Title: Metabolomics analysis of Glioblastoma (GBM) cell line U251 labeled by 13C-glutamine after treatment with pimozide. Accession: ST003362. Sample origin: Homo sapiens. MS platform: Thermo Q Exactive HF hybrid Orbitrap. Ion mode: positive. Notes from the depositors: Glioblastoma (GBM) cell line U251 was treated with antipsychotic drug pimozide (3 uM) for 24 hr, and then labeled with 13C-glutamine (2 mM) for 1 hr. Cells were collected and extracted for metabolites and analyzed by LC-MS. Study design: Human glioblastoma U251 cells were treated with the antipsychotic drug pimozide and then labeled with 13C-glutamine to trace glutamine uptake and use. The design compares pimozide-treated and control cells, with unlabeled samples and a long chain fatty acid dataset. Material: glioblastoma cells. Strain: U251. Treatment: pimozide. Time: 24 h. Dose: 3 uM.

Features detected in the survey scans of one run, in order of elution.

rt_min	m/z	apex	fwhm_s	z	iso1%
6.61	410.622	4.1e5	2	-	-
6.61	412.620	3.9e5	2	-	-
6.61	331.925	3.9e5	2	-	-
6.61	819.708	3.5e5	2	-	-
6.61	379.908	3.1e5	2	-	-
6.61	381.905	3.1e5	2	-	-
6.61	792.786	3.0e5	2	-	-
6.61	220.037	2.8e5	3	-	-
6.61	815.712	2.7e5	2	-	-
6.61	748.929	2.5e5	2	-	-
6.61	486.552	2.5e5	2	-	-
6.61	604.383	2.3e5	2	-	-
6.61	802.772	2.3e5	2	-	-
6.61	821.705	2.1e5	1	-	-
6.61	762.909	2.1e5	2	-	-
6.61	333.922	2.0e5	2	-	-
6.61	606.380	2.0e5	2	-	-
6.61	414.617	2.0e5	2	-	-
6.61	838.636	1.9e5	2	-	-
6.61	840.634	1.6e5	1	-	-
6.61	769.859	1.6e5	2	-	-
6.61	783.839	1.6e5	2	-	-
6.61	377.911	1.6e5	2	-	-
6.61	603.385	1.5e5	2	-	-
6.61	760.912	6.0e5	2	-	-
6.61	595.916	3.1e5	2	1	61
6.61	257.992	2.9e5	2	-	-
6.61	170.854	2.3e5	3	-	-
6.61	484.555	2.3e5	2	-	-
6.61	320.716	2.2e5	2	-	-
6.61	615.843	1.7e5	1	-	-
6.61	339.044	1.5e5	2	-	-
6.61	605.381	2.4e5	2	-	-
6.61	133.059	5.1e5	2	-	-
6.61	106.086	3.3e5	1	-	-
6.61	586.449	1.6e5	2	-	-
6.62	360.976	4.4e5	3	-	-
6.62	584.451	2.7e5	2	-	-
6.62	583.453	2.3e5	2	-	-
6.62	585.450	2.1e5	2	-	-
6.62	741.983	1.9e5	3	-	-
6.62	582.454	1.9e5	2	-	-
6.62	172.851	1.6e5	3	-	-
6.62	572.988	2.9e5	1	-	-
6.62	574.986	1.8e5	1	-	-
6.62	739.985	6.5e5	3	-	-
6.62	358.979	5.3e5	3	-	-
6.62	103.050	3.5e5	1	-	-
6.62	728.002	3.3e5	3	-	-
6.62	573.987	2.3e5	2	-	-
6.62	356.981	2.3e5	3	-	-
6.62	466.982	2.2e5	3	1	31
6.62	166.107	2.1e5	1	-	-
6.62	571.990	1.8e5	1	-	-
6.62	362.973	1.8e5	3	-	-
6.62	411.982	1.6e5	3	-	-
6.62	413.979	1.6e5	2	-	-
6.62	199.970	1.6e5	3	-	-
6.62	464.985	1.5e5	2	-	-
6.62	96.922	1.1e6	3	-	-
6.62	98.919	3.7e5	3	-	-
6.62	563.522	2.1e5	1	-	-
6.62	562.524	1.6e5	1	-	-
6.62	738.944	1.6e5	1	-	-
6.63	564.519	1.6e5	1	-	-
6.63	656.068	1.7e5	2	-	-
6.63	340.046	1.0e6	1	-	-
6.63	446.053	8.4e5	1	1	14
6.63	179.040	4.3e5	2	-	-
6.63	660.062	3.3e5	2	-	-
6.63	658.065	3.3e5	2	-	-
6.63	552.060	3.1e5	1	-	-
6.63	393.050	2.9e5	2	-	-
6.63	607.060	2.5e5	1	1	37
6.63	442.059	2.4e5	2	1	13
6.63	553.059	2.3e5	1	-	-
6.63	283.049	2.0e5	2	-	-
6.63	503.050	1.8e5	1	-	-
6.63	606.061	1.7e5	1	-	-
6.63	719.055	1.2e6	2	-	-
6.63	444.056	6.7e5	1	1	26
6.63	707.072	6.4e5	2	1	8
6.63	336.052	6.4e5	2	-	-
6.63	499.057	5.0e5	2	-	-
6.63	342.043	4.4e5	2	-	-
6.63	721.053	4.1e5	2	-	-
6.63	177.043	4.1e5	2	-	-
6.63	720.012	4.0e5	1	-	-
6.63	497.059	3.9e5	2	-	-
6.63	501.054	3.8e5	1	-	-
6.63	285.046	3.6e5	2	-	-
6.63	391.052	2.8e5	2	-	-
6.63	605.062	2.6e5	1	-	-
6.63	662.059	2.4e5	2	-	-
6.63	343.004	1.8e5	1	-	-
6.63	450.047	1.7e5	2	-	-
6.63	551.062	1.6e5	1	-	-
6.64	718.012	4.6e5	1	-	-
6.64	716.020	3.0e5	1	-	-
6.64	722.012	2.3e5	2	-	-
6.64	287.043	2.3e5	2	-	-
6.64	554.055	2.2e5	1	1	58
6.64	395.046	1.9e5	1	-	-
6.65	232.987	1.8e5	1	-	-
6.65	97.028	1.5e5	1	-	-
6.65	98.984	1.0e6	2	-	-
6.65	134.045	5.0e5	1	-	-
6.65	156.138	3.2e5	12	-	-
6.65	262.128	3.1e5	2	1	18
6.65	85.028	1.9e5	1	-	-
6.65	119.049	8.0e5	2	1	9
6.65	208.081	7.8e5	1	-	-
6.65	147.044	6.9e5	2	1	11
6.65	180.086	6.8e5	1	-	-
6.65	282.279	6.6e5	1	1	21
6.65	172.037	6.6e5	1	-	-
6.65	184.073	5.5e5	1	-	-
6.65	158.044	5.4e5	1	-	-
6.65	91.054	4.6e5	2	-	-
6.65	352.196	4.1e5	1	1	17
6.65	130.050	4.1e5	2	-	-
6.65	95.049	4.0e5	2	-	-
6.65	135.066	3.8e5	2	-	-
6.65	99.044	3.6e5	2	-	-
6.65	111.080	3.4e5	5	-	-
6.65	115.075	3.4e5	2	-	-
6.65	101.059	3.2e5	2	-	-
6.65	176.037	3.1e5	1	-	-
6.65	113.059	2.5e5	2	-	-
6.65	280.128	2.2e5	2	-	-
6.65	109.065	2.1e5	4	-	-
6.65	153.091	2.0e5	5	-	-
6.65	376.341	2.0e5	1	-	-
6.65	149.023	2.0e5	4	-	-
6.65	131.070	1.9e5	2	-	-
6.65	187.011	1.8e5	2	-	-
6.65	204.086	1.8e5	2	-	-
6.65	144.065	1.7e5	3	-	-
6.65	145.049	1.7e5	1	-	-
6.65	426.233	1.6e5	1	-	-
6.65	181.122	1.5e5	4	-	-
6.65	359.315	1.5e5	1	-	-
6.65	121.101	1.5e5	2	-	-
6.65	189.058	1.5e5	1	-	-
6.65	266.159	1.5e5	2	-	-
6.65	419.314	1.5e5	2	-	-
6.66	203.052	1.1e6	1	-	-
6.66	219.026	9.3e5	1	-	-
6.66	123.080	7.9e5	4	1	5
6.66	220.037	7.2e5	1	1	12
6.66	122.081	7.1e5	5	-	-
6.66	97.065	6.7e5	2	-	-
6.66	460.192	6.0e5	2	1	22
6.66	169.086	4.8e5	5	-	-
6.66	198.037	4.8e5	1	-	-
6.66	128.070	4.7e5	2	-	-
6.66	278.159	3.8e5	2	-	-
6.66	336.201	3.7e5	2	1	20
6.66	280.263	3.7e5	2	1	18
6.66	183.101	3.3e5	4	-	-
6.66	340.196	3.0e5	1	1	27
6.66	214.011	2.7e5	1	-	-
6.66	204.123	2.7e5	7	-	-
6.66	262.164	2.7e5	2	-	-
6.66	95.085	2.6e5	2	-	-
6.66	292.175	2.5e5	2	-	-
6.66	290.159	2.5e5	2	-	-
6.66	334.185	2.4e5	2	-	-
6.66	141.091	2.3e5	4	-	-
6.66	324.201	2.2e5	2	1	30
6.66	322.185	2.2e5	3	-	-
6.66	204.064	2.2e5	1	-	-
6.66	293.063	2.0e5	1	-	-
6.66	88.058	2.0e5	3	-	-
6.66	414.233	2.0e5	1	-	-
6.66	380.227	2.0e5	2	-	-
6.66	246.090	2.0e5	2	1	15
6.66	171.101	1.9e5	5	-	-
6.66	227.127	1.9e5	3	-	-
6.66	188.128	1.9e5	5	-	-
6.66	109.101	1.8e5	4	-	-
6.66	277.089	1.8e5	1	-	-
6.66	410.238	1.8e5	2	-	-
6.66	398.238	1.7e5	1	-	-
6.66	152.093	1.7e5	1	-	-
6.66	137.096	1.7e5	3	-	-
6.66	280.175	1.6e5	2	-	-
6.66	148.097	1.6e5	4	-	-
6.66	354.211	1.5e5	2	-	-
6.66	157.086	1.5e5	4	-	-
6.66	392.227	1.5e5	2	-	-
6.66	192.116	1.1e6	3	-	-
6.66	121.087	1.0e6	2	-	-
6.66	176.093	8.5e5	2	-	-
6.66	459.186	7.8e5	2	-	-
6.66	194.117	7.4e5	12	-	-
6.66	185.014	5.0e5	2	-	-
6.66	144.102	3.4e5	4	-	-
6.66	172.133	2.5e5	4	-	-
6.66	139.075	2.1e5	4	-	-
